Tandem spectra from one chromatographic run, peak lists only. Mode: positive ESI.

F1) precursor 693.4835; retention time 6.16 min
strong (>30%): 170.934 193.049 229.138 307.138 419.178 428.106 443.710 447.188 479.304 653.349

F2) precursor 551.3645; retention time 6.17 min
strong (>30%): 202.082 215.092 263.029 370.428 427.304 430.494 445.359 465.251 474.306
medium (5-30%): 141.048

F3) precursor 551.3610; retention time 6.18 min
strong (>30%): 111.038 127.032 142.061 188.071 199.091 215.089 259.113 271.147 425.208 465.245

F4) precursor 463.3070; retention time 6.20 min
strong (>30%): 127.042 199.094 215.097 217.101 239.077 249.121 377.195 401.186 431.304 434.530

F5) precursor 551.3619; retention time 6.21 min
strong (>30%): 111.040 142.059 155.065 171.065 186.084 188.067 199.092 287.149 303.147 465.245

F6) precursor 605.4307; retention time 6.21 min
strong (>30%): 201.084 332.813 332.853 333.962 350.858 363.121 437.221 551.252 589.875 603.131

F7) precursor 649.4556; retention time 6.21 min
strong (>30%): 649.451
medium (5-30%): 82.958 176.027 305.845 322.860 392.081 419.184 478.233 511.291 537.395

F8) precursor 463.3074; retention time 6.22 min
strong (>30%): 107.963 139.074 173.156 199.021 199.090 200.101 222.979 244.120 373.426 377.198

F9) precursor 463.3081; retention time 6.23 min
strong (>30%): 127.033 156.074 199.089 316.196 337.161 338.163 339.150 387.209 399.132 452.757

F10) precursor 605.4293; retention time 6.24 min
strong (>30%): 117.083 277.921 294.855 314.199 380.692 439.164 477.785 485.021 562.661 565.465

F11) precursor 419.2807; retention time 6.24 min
strong (>30%): 419.277
medium (5-30%): 87.112 123.113 133.061 148.978 171.093 255.141 277.159 293.136 302.111

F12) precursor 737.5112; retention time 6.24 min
strong (>30%): 129.983 158.970 366.836 383.766 388.134 405.175 436.270 471.757 492.864 734.461

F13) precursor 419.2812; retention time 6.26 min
strong (>30%): 111.078 160.992 286.225 287.098 293.142 335.098 358.818 371.203 417.210 417.280

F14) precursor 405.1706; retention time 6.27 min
strong (>30%): 133.062
medium (5-30%): 97.989 105.071 107.089 120.963 169.890 179.958 203.091 288.895 345.196

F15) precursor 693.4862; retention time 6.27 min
strong (>30%): 230.874 318.864 371.169 481.906 535.870 537.128 617.623 642.215 670.406 678.407

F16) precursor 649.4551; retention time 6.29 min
strong (>30%): 223.085 288.118
medium (5-30%): 184.101 274.106 289.112 316.117 384.072 388.790 390.210 647.472

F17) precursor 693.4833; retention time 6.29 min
strong (>30%): 693.485
medium (5-30%): 169.154 229.042 305.181 312.984 343.133 402.009 494.824 501.956 508.838

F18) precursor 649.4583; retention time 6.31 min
strong (>30%): 52.982 223.080 224.089 290.148 310.668 315.100 391.184 401.462 508.680 649.449

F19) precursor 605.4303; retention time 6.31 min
strong (>30%): 605.422
medium (5-30%): 264.024 264.960 302.309 318.295 325.228 363.107 442.743 513.973 543.578

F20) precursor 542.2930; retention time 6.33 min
strong (>30%): 180.080 236.117
medium (5-30%): 181.081 237.119
weak (<5%): 105.000 205.075 209.021 268.091

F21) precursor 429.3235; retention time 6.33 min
strong (>30%): 429.318
medium (5-30%): 183.004 190.184 325.976 336.024 339.221 341.828 355.058 393.166 403.187

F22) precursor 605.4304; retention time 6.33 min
strong (>30%): 98.058 155.114 214.916 249.178 278.928 291.258 361.319 419.087 434.863 453.919

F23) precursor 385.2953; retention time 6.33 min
strong (>30%): 385.291
medium (5-30%): 184.107 186.098 225.881 230.952 242.060 242.156 291.774 314.182 368.360

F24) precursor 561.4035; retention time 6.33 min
strong (>30%): 561.402
medium (5-30%): 230.115 251.884 253.929 268.085 281.053 283.347 293.168 296.933 352.277

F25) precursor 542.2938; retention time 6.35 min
strong (>30%): 180.080 236.116
medium (5-30%): 104.998 181.082 207.091 237.120
weak (<5%): 123.113 166.190 339.228 511.787

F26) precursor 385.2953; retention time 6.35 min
strong (>30%): 107.089 128.112 145.100 180.985 184.023 250.093 277.892 299.354 320.169 366.845

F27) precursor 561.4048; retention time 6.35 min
strong (>30%): 111.040 203.025 268.087 357.150 359.430 375.067 385.082 425.944 468.439 522.091

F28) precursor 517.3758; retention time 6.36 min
strong (>30%): 517.370
medium (5-30%): 104.998 131.071 172.089 222.089 343.213 355.302 431.201 466.150 479.885

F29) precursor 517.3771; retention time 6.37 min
strong (>30%): 143.999 155.980 193.071 195.062 200.954 265.089 319.901 373.680 442.926 461.763

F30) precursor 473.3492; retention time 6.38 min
strong (>30%): 74.042 164.980 180.072 184.090 223.136 261.230 356.818 370.367 379.175 404.890

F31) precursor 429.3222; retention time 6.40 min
strong (>30%): 429.318
medium (5-30%): 108.065 214.921 227.931 235.136 276.847 277.066 295.125 318.685 337.675

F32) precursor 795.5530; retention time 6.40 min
strong (>30%): 175.094 233.220 240.085 273.131 378.846 434.883 479.296 579.106 689.907 757.264

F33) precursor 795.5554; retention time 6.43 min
strong (>30%): 795.545
medium (5-30%): 226.941 239.983 337.855 341.840 359.135 522.797 554.370 697.047 751.470

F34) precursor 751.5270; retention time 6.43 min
strong (>30%): 134.083 135.006 177.131 312.308 348.830 564.449 590.036 710.387 711.381 711.446

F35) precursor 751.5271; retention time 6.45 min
strong (>30%): 751.517
medium (5-30%): 131.064 135.004 245.846 437.856 505.529 694.017 709.379 711.374 728.771

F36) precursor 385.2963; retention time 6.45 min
strong (>30%): 385.293
medium (5-30%): 107.086 121.099 167.045 171.106 198.065 267.854 278.871 320.173 327.288

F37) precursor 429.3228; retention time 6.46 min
strong (>30%): 246.149 429.326
medium (5-30%): 138.983 189.008 273.141 278.134 283.176 297.095 384.824 385.195

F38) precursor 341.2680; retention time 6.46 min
strong (>30%): 69.036 149.093 252.133 262.103 341.264
medium (5-30%): 223.140 225.142 226.117 233.153 261.173

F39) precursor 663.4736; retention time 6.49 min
strong (>30%): 160.969 224.966 309.195 330.410 337.916 377.161 380.735 496.445 565.564 645.517

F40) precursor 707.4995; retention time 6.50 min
strong (>30%): 128.949 245.883 305.170 351.246 407.843 424.273 425.228 499.354 620.420 682.279

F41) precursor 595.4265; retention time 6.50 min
strong (>30%): 309.208
medium (5-30%): 221.153 222.970 246.111 272.138 311.218 420.109 426.037 506.988 566.852

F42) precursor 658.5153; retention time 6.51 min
strong (>30%): 133.084 177.108 221.136 239.151 273.927 379.811 383.217 415.800 444.813 530.336

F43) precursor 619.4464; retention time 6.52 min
strong (>30%): 619.438
weak (<5%): 196.095 259.991 292.189 406.149 410.658 437.230 506.985 525.343 578.805

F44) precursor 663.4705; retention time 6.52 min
strong (>30%): 663.465
medium (5-30%): 88.047 159.108 180.075 255.743 262.020 309.213 315.995 476.394 661.377

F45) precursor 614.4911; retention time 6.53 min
strong (>30%): 133.085 134.085 152.984 177.108 186.206 325.056 327.937 372.224 395.237 501.113

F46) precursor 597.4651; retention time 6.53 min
strong (>30%): 111.109 133.084 140.067 184.882 187.103 302.932 391.097 394.774 441.972 548.345

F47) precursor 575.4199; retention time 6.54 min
strong (>30%): 575.412
medium (5-30%): 393.213
weak (<5%): 151.151 257.267 287.274 293.099 298.672 357.813 382.980 504.675

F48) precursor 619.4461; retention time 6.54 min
strong (>30%): 619.438
medium (5-30%): 438.261
weak (<5%): 115.078 149.095 186.086 218.997 242.956 279.850 304.090 340.285

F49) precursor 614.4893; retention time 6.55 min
strong (>30%): 133.083 158.965 240.150 306.908 309.210 321.110 383.264 397.107 477.238 498.177

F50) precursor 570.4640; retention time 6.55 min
strong (>30%): 80.998 133.084 134.080 135.043 162.049 192.897 305.839 361.115 368.354 393.222

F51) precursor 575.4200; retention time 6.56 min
strong (>30%): 575.412
weak (<5%): 93.069 155.084 282.898 317.192 362.182 393.206 483.366 521.682 557.504

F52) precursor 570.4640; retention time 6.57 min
strong (>30%): 133.089 134.094 177.118 283.159 288.732 309.204 310.222 368.348 431.801 454.895

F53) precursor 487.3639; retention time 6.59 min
strong (>30%): 487.359
medium (5-30%): 194.940 257.819 300.864 365.161 386.854
weak (<5%): 188.112 191.016 197.989 383.140

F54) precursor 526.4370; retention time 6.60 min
strong (>30%): 133.093 171.096 182.990 186.130 218.120 255.899 288.919 301.859 328.207 483.371

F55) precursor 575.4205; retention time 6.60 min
strong (>30%): 158.960 220.930 252.225 265.998 289.196 294.125 298.246 335.142 344.184 361.171

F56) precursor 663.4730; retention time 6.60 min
strong (>30%): 173.111 225.092 289.206 362.167 430.962 439.833 466.296 493.850 560.799 644.340

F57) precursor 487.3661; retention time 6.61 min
strong (>30%): 107.966 111.061 143.072 219.053 261.106 292.962 305.149 374.416 434.927 484.303

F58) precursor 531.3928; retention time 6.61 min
strong (>30%): 105.002 189.030 219.050 237.882 290.084 297.109 323.888 434.137 477.042 529.318

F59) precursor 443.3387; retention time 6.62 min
strong (>30%): 443.333
medium (5-30%): 148.074 168.045 178.921 243.154 251.941 323.218 339.056 355.036 357.241

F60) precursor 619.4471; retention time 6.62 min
strong (>30%): 140.085 172.008 203.060 282.777 291.149 302.118 352.718 353.290 378.212 396.279

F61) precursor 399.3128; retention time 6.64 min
strong (>30%): 399.307
medium (5-30%): 110.104 133.098 142.121 197.161 258.882 269.865 368.349 392.201 395.752

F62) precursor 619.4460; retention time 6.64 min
strong (>30%): 132.991 619.439
medium (5-30%): 181.033 190.907 212.969 259.834 358.220 382.299 458.136 586.831

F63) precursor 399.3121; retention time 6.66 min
strong (>30%): 399.309
medium (5-30%): 153.007 157.089 195.950 205.139 217.103 222.083 227.070 270.857 338.950

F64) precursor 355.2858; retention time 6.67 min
strong (>30%): 124.965 145.108 154.966 217.149 234.243 254.145 276.140 294.061 347.386 353.261

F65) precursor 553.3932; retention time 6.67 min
strong (>30%): 98.929 153.061 180.078 181.081 236.114 298.348 313.183 551.343 551.838
medium (5-30%): 50.908

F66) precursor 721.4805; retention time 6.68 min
strong (>30%): 213.102 244.921 281.177 301.144 305.933 345.408 484.515 493.281 564.634 718.798

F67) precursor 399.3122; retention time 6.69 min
strong (>30%): 399.307
medium (5-30%): 132.101 147.119 185.010 190.102 210.847 243.906 254.151 282.189 289.145

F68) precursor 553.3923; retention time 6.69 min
strong (>30%): 180.078 236.117 237.119
medium (5-30%): 181.082 183.090 193.102 205.075 300.080 313.182 551.340

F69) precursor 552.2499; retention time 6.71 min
strong (>30%): 180.079 236.115
medium (5-30%): 60.050 106.062 133.080 205.074 237.118 313.174 315.181 350.329

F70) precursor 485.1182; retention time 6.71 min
strong (>30%): 96.920 163.117 268.092 282.051 291.156 319.041 344.154 394.185 421.212 483.585

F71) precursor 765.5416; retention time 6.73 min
strong (>30%): 537.402 765.531
medium (5-30%): 298.971 385.187 390.884 399.231 480.848 482.259 538.378 598.764

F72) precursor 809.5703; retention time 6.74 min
strong (>30%): 56.025 152.163 167.068 306.165 316.121 537.377 542.205 570.792 597.693 669.462

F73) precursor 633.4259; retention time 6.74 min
strong (>30%): 102.966 138.097 184.882 185.077 240.952 242.946 301.142 320.140 351.119 618.048

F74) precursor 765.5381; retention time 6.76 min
strong (>30%): 765.533
medium (5-30%): 237.023 369.277 385.207 435.228 472.770 534.687 553.400 672.707 698.472

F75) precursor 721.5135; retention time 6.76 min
strong (>30%): 721.512
medium (5-30%): 185.888 187.038 218.888 236.071 340.083 523.848 578.331 656.666 719.421

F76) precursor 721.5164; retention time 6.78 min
strong (>30%): 721.506
medium (5-30%): 132.081 388.893 428.751
weak (<5%): 304.219 449.305 583.657 619.387 622.124 629.663

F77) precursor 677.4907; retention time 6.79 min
strong (>30%): 186.065 274.067 296.187 309.197 377.179 384.934 467.910 537.414 538.376 563.400

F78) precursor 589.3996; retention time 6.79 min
strong (>30%): 105.037 233.075 279.917 306.165 311.139 346.874 386.197 437.258 478.281 515.369

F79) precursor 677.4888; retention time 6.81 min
strong (>30%): 677.480
weak (<5%): 90.060 220.980 337.744 386.419 468.520 533.361 602.731 604.628 652.215

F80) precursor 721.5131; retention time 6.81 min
strong (>30%): 192.941 203.076 267.063 285.851 288.208 302.890 374.847 466.291 526.685 598.361

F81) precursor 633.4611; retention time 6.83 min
strong (>30%): 633.453
weak (<5%): 155.002 330.060 367.233 371.057 437.225 558.877 581.484 582.541 626.823

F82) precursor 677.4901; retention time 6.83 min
strong (>30%): 281.991 364.165 432.181 470.262 537.386 554.983 597.796 617.588 632.081 675.446

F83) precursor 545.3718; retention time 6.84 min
strong (>30%): 91.051 112.049 174.129 236.120 259.875 261.183 322.024 342.796 419.213 420.155

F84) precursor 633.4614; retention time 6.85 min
strong (>30%): 633.452
weak (<5%): 115.078 151.075 385.035 437.228 437.277 486.307 537.354 590.335 612.273

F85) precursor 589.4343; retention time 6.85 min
strong (>30%): 589.429
medium (5-30%): 310.334 393.201
weak (<5%): 97.104 144.968 171.059 214.082 233.062 291.805 543.360

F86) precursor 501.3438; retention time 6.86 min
strong (>30%): 501.339
medium (5-30%): 207.910 227.124 287.186 345.670 385.199 427.695 454.118 482.273 497.155

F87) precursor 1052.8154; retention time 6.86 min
strong (>30%): 537.388 538.394
medium (5-30%): 107.968 407.812 508.999 537.467 537.576 539.393 569.372 585.066

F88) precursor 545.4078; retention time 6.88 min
strong (>30%): 200.106 205.871 239.832 267.203 270.149 333.119 339.147 422.921 504.831 537.303

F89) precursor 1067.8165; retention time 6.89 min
strong (>30%): 313.180 553.384 554.390
medium (5-30%): 305.240 537.395 555.263 555.375 555.407 555.443 807.531

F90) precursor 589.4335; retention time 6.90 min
strong (>30%): 108.054 159.975 167.081 204.136 289.192 306.158 309.192 422.209 556.794 587.475

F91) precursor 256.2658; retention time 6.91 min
strong (>30%): 102.096 256.262
medium (5-30%): 88.073 99.073 102.033 115.963 139.048 145.107 165.073 167.085

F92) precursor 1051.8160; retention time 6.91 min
strong (>30%): 537.391 538.397
medium (5-30%): 537.488 539.381 539.397 861.286
weak (<5%): 385.230 408.797 507.531 529.282

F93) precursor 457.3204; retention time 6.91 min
strong (>30%): 457.314
medium (5-30%): 180.078 210.925 219.173 283.249 324.801 325.875 332.316 355.061 385.715

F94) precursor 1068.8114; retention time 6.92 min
strong (>30%): 313.177 553.383 554.381
medium (5-30%): 277.994 314.187 537.388 551.383 555.272 556.268 556.395

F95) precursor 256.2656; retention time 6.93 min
strong (>30%): 58.054 73.005 90.988 100.928 125.100 131.906 144.135 167.084 200.103 219.742

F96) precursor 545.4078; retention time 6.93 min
strong (>30%): 129.989 209.964 238.115 269.991 286.029 296.717 299.184 300.874 414.170 540.130

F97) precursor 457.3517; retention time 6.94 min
strong (>30%): 457.347
medium (5-30%): 175.104 180.078 261.131 297.198 297.225 344.076 372.892 443.454 453.982

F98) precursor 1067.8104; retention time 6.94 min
strong (>30%): 313.175 537.393 553.387 554.388
medium (5-30%): 263.193 314.186 538.389 551.413 555.272 555.377

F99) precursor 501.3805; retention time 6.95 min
strong (>30%): 175.102 205.121 206.895 221.125 325.020 327.886 412.661 426.461 429.421 495.669

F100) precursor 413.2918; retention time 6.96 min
strong (>30%): 131.003 184.885 218.108 266.803 284.053 314.210 331.210 331.815 368.263 373.230

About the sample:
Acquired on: maXis
Dose: 10 µM
Extract: methanol
Run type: standard
Dataset: NIH Pharmacologically Active Library
